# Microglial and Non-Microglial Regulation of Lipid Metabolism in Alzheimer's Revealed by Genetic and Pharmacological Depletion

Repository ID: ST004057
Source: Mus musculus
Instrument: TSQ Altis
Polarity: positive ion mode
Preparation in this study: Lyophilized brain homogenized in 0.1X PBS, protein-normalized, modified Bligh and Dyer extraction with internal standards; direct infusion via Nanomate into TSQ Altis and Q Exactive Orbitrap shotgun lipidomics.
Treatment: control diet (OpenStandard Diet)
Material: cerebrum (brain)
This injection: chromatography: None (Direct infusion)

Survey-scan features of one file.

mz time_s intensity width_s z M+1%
740.1 4 3.9e4 6 - -
689.4 6 5.5e4 7 - -
525.5 7 1.6e5 10 - -
667.8 7 6.0e4 4 - -
848.9 7 5.6e4 5 - -
695.2 7 4.5e4 7 - -
799.8 7 2.1e4 5 - -
520.8 7 4.3e5 5 - -
490.3 7 1.8e5 9 - -
593.9 7 7.2e4 4 - -
776.8 7 6.5e4 3 1 48
538.4 7 5.7e4 6 - -
559.4 8 8.3e4 7 - -
688.1 8 3.3e4 8 - -
684.6 9 5.1e4 12 - -
727.6 9 3.9e4 7 - -
821.8 9 3.2e4 7 - -
572.3 10 8.5e5 6 - -
539.6 10 6.3e4 6 - -
628.1 10 4.4e5 7 - -
633.1 10 1.0e5 6 - -
580.5 10 9.5e4 12 - -
552.8 10 7.9e4 6 - -
670.5 10 7.3e4 8 - -
823.9 10 5.0e4 7 - -
492.4 11 3.2e5 9 - -
725.7 11 3.7e4 8 - -
483.6 12 1.0e5 3 - -
772.7 12 4.9e4 4 - -
581.4 13 1.7e5 7 - -
554.6 13 8.8e4 5 - -
596.9 13 8.2e4 12 - -
591.6 13 2.7e5 6 - -
606.7 14 1.5e5 7 - -
495.0 14 1.4e5 9 - -
718.9 14 3.0e4 5 - -
